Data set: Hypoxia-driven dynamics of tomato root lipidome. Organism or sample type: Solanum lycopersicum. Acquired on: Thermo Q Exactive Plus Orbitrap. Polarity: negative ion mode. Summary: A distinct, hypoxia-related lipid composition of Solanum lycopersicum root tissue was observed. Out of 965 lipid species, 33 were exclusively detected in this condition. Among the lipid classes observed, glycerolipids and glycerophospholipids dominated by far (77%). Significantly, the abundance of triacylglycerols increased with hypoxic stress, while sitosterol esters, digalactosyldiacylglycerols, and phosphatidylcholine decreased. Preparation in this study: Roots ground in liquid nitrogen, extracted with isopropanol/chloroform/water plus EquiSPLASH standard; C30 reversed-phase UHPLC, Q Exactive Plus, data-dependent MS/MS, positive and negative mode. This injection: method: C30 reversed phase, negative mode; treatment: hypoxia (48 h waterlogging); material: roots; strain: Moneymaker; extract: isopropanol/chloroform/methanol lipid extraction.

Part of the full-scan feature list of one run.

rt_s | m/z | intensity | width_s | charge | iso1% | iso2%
651 | 600.467 | 1.8e5 | 6 | 1 | 42 | 7
651 | 819.503 | 1.8e5 | 7 | 1 | 49 | 14
652 | 740.526 | 1.8e5 | 7 | 1 | 49 | 13
653 | 812.546 | 1.9e5 | 16 | 1 | 46 | 12
653 | 113.023 | 1.3e5 | 6 | - | - | -
653 | 136.890 | 8.6e4 | 22 | - | - | -
655 | 791.532 | 1.6e5 | 6 | 1 | 51 | 12
656 | 369.338 | 3.7e5 | 12 | 1 | 28 | 4
658 | 698.477 | 3.9e5 | 15 | 1 | 46 | 11
658 | 112.946 | 7.4e4 | 6 | - | - | -
658 | 836.418 | 6.1e4 | 5 | 1 | 43 | -
661 | 112.980 | 7.4e4 | 13 | - | - | -
661 | 146.922 | 1.1e5 | 38 | - | - | -
662 | 133.922 | 1.9e5 | 5 | - | - | -
663 | 145.923 | 3.7e5 | 5 | - | - | -
663 | 774.530 | 2.8e5 | 15 | - | - | -
663 | 113.023 | 1.1e5 | 3 | - | - | -
665 | 769.503 | 2.5e5 | 6 | 1 | 43 | 13
666 | 133.922 | 1.9e5 | 5 | - | - | -
667 | 829.511 | 5.8e4 | 7 | 1 | 57 | 18
668 | 766.503 | 4.0e5 | 8 | 1 | 49 | 13
668 | 113.925 | 3.1e5 | 3 | - | - | -
668 | 149.936 | 3.9e5 | 23 | - | - | -
668 | 117.918 | 1.8e5 | 31 | - | - | -
668 | 130.928 | 8.5e4 | 11 | - | - | -
668 | 487.379 | 8.1e4 | 7 | 1 | 37 | -
669 | 740.488 | 1.5e5 | 7 | 1 | 40 | -
670 | 838.561 | 2.7e5 | 8 | 1 | 60 | 21
670 | 101.932 | 1.6e5 | 36 | - | - | -
670 | 118.935 | 6.4e4 | 16 | - | - | -
672 | 780.519 | 1.6e5 | 7 | 1 | 54 | 11
674 | 858.468 | 1.0e5 | 18 | 1 | 68 | -
674 | 870.526 | 1.2e5 | 17 | 1 | 58 | -
675 | 748.514 | 2.7e5 | 8 | 1 | 42 | 37
676 | 847.525 | 1.7e5 | 7 | 1 | 25 | -
678 | 117.924 | 5.8e4 | 22 | - | - | -
679 | 731.487 | 1.6e5 | 11 | 1 | 39 | 18
679 | 133.922 | 2.7e5 | 18 | - | - | -
680 | 113.925 | 3.1e5 | 15 | - | - | -
680 | 101.940 | 5.5e4 | 8 | - | - | -
681 | 687.481 | 2.2e5 | 14 | - | - | -
681 | 158.990 | 8.6e4 | 5 | - | - | -
682 | 724.493 | 2.2e5 | 8 | 1 | 54 | 10
682 | 112.980 | 1.5e5 | 7 | - | - | -
683 | 189.920 | 4.9e5 | 14 | - | - | -
683 | 101.932 | 1.8e5 | 14 | 1 | 7 | -
683 | 145.930 | 1.7e5 | 14 | - | - | -
683 | 100.925 | 1.6e5 | 7 | - | - | -
683 | 158.990 | 9.9e4 | 3 | - | - | -
683 | 303.899 | 8.8e4 | 8 | - | - | -
683 | 134.921 | 8.0e4 | 32 | - | - | -
683 | 795.527 | 7.8e4 | 7 | - | - | -
683 | 146.927 | 7.1e4 | 13 | - | - | -
684 | 728.479 | 8.9e4 | 7 | - | - | -
684 | 808.513 | 5.8e4 | 8 | - | - | -
685 | 258.901 | 3.8e5 | 9 | - | - | -
685 | 817.515 | 3.4e5 | 9 | 1 | 45 | 16
685 | 101.940 | 6.6e4 | 5 | - | - | -
685 | 162.892 | 6.5e4 | 13 | - | - | -
685 | 127.039 | 6.2e4 | 33 | - | - | -
685 | 743.486 | 5.7e4 | 7 | - | - | -
685 | 336.856 | 5.6e4 | 9 | - | - | -
685 | 117.935 | 4.9e5 | 30 | - | - | -
685 | 113.925 | 3.2e5 | 5 | - | - | -
685 | 142.928 | 2.9e5 | 13 | - | - | -
685 | 114.933 | 1.8e5 | 21 | - | - | -
685 | 121.028 | 1.5e5 | 38 | - | - | -
685 | 200.858 | 1.4e5 | 7 | - | - | -
685 | 131.914 | 1.4e5 | 29 | - | - | -
685 | 146.921 | 1.2e5 | 12 | - | - | -
685 | 259.901 | 9.0e4 | 7 | - | - | -
685 | 221.878 | 8.5e4 | 16 | - | - | -
685 | 210.916 | 7.2e4 | 7 | - | - | -
685 | 137.023 | 6.0e4 | 67 | - | - | -
685 | 199.850 | 5.9e4 | 8 | 1 | 22 | -
686 | 134.893 | 2.0e5 | 12 | - | - | -
686 | 130.928 | 1.2e5 | 21 | - | - | -
686 | 118.926 | 1.1e5 | 4 | - | - | -
686 | 160.917 | 1.1e5 | 12 | - | - | -
686 | 682.488 | 7.7e4 | 10 | - | - | -
686 | 117.924 | 6.7e4 | 9 | - | - | -
686 | 160.934 | 6.3e4 | 9 | - | - | -
686 | 342.855 | 6.0e4 | 8 | - | - | -
686 | 257.909 | 5.6e4 | 9 | - | - | -
686 | 117.927 | 4.2e5 | 31 | - | - | -
686 | 133.922 | 2.6e5 | 5 | - | - | -
686 | 118.923 | 2.2e5 | 12 | - | - | -
686 | 213.910 | 9.9e4 | 8 | 1 | 13 | -
686 | 158.990 | 9.5e4 | 5 | - | - | -
686 | 136.890 | 6.9e4 | 12 | - | - | -
687 | 112.987 | 1.4e5 | 13 | - | - | -
687 | 754.540 | 6.2e4 | 6 | 1 | 47 | -
687 | 796.513 | 2.4e5 | 6 | 1 | 50 | 19
687 | 112.988 | 1.5e5 | 14 | - | - | -
687 | 750.507 | 1.3e5 | 6 | 1 | 47 | -
687 | 770.498 | 1.2e5 | 9 | 1 | 47 | -
687 | 114.988 | 1.1e5 | 14 | - | - | -
687 | 173.925 | 9.1e4 | 15 | - | - | -
688 | 112.945 | 1.4e5 | 5 | - | - | -
689 | 688.483 | 6.0e4 | 14 | - | - | -
